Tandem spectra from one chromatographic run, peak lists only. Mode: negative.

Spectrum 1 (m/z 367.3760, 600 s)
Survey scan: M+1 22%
59.0129:100 61.9891:50 95.9750:50 108.0252:43 110.0237:43 110.9720:43 136.9712:43 155.0016:43 179.1126:43 187.0585:43 188.0516:43 204.9115:50 283.2658:50 350.2306:50

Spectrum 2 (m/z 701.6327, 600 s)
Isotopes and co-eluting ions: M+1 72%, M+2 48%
143.0720:14 146.9727:14 249.0296:14 273.9933:14 319.2567:14 397.8452:14 407.8127:14 415.9925:14 451.3401:14 456.8532:14 623.7787:17 641.5793:100 665.7406:33 683.7549:17

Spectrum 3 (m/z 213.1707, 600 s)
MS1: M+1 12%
40.0184:67 41.9999:100 58.0293:33 59.0107:33 79.9565:33 81.0345:67 82.0650:67 83.0558:33 96.9605:33 100.0765:67 140.1139:67 142.0066:33 151.0054:33 195.1533:67

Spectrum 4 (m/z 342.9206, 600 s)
59.0118:21 60.9995:11 61.9891:43 85.0269:21 116.9240:11 134.9834:11 221.0385:11 224.9586:11 257.9205:43 258.8919:11 280.9102:11 282.9111:11 283.2682:100 306.8868:11

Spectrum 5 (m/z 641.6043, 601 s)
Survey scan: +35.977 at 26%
61.9869:43 124.0091:43 125.0347:43 213.1643:43 283.2634:100 362.8985:50 481.8217:50 522.7797:50 561.7151:50 565.8394:100 579.7668:50 587.8003:50 605.7579:50 639.6089:50

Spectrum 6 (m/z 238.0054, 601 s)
41.9981:5 50.0064:4 61.9869:100 63.0056:4 63.9933:5 65.9689:4 69.0341:4 72.9915:4 75.0273:4 107.0211:5 116.9270:10 154.9421:5 176.9263:5 192.9900:5

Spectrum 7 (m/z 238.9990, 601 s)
41.9999:2 59.0140:4 59.9678:2 74.9896:24 83.0468:2 91.0211:11 96.9564:4 143.0820:2 149.0105:9 150.9881:7 159.8805:2 194.0437:4 207.0453:7 223.0257:100

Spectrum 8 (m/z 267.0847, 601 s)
41.9963:15 59.0129:100 60.0146:15 74.9908:30 78.9206:15 82.9764:30 85.0320:15 96.9605:30 98.9564:30 114.9614:15 135.0340:30 149.0174:15 158.9171:15 204.9094:59

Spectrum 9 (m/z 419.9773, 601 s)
59.0150:15 61.9924:15 79.9552:15 119.9459:15 122.9721:44 124.0059:100 258.9190:29 276.8783:29 300.8874:15 316.8857:15 319.8821:15 338.9096:15 341.8730:15 383.8900:15

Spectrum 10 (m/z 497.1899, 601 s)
61.0017:43 61.9858:100 62.9867:43 68.9968:43 70.9434:43 84.0050:43 96.9605:43 124.0106:50 279.1230:50 380.8563:50 396.8646:50 418.8204:50 442.8210:50 460.8235:50

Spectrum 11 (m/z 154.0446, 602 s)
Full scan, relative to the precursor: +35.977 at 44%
79.9665:43 82.0331:43 85.0048:100 86.0706:43 106.8584:43

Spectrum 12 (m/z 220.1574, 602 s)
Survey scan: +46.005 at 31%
42.0045:50 59.0129:50 61.9902:50 65.0102:43 66.0100:43 76.9789:43 77.9747:43 80.9194:43 85.0295:43 120.0583:43 154.9473:43 157.9778:43 205.1348:100

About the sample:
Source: Haliotis discus hannai
Mass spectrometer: ABI Sciex 5600 TripleTOF
Run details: acclimation: 30 °C for 62 days; treatment: 31 °C acute heat for 3 hours; method: negative ion mode, HILIC; material: hepatopancreas; chromatography: HILIC; Acquity UPLC BEH Amide (100 x 2.1mm, 1.7µm); heat exposure: group H exposure to 31°C for 3hours
Title: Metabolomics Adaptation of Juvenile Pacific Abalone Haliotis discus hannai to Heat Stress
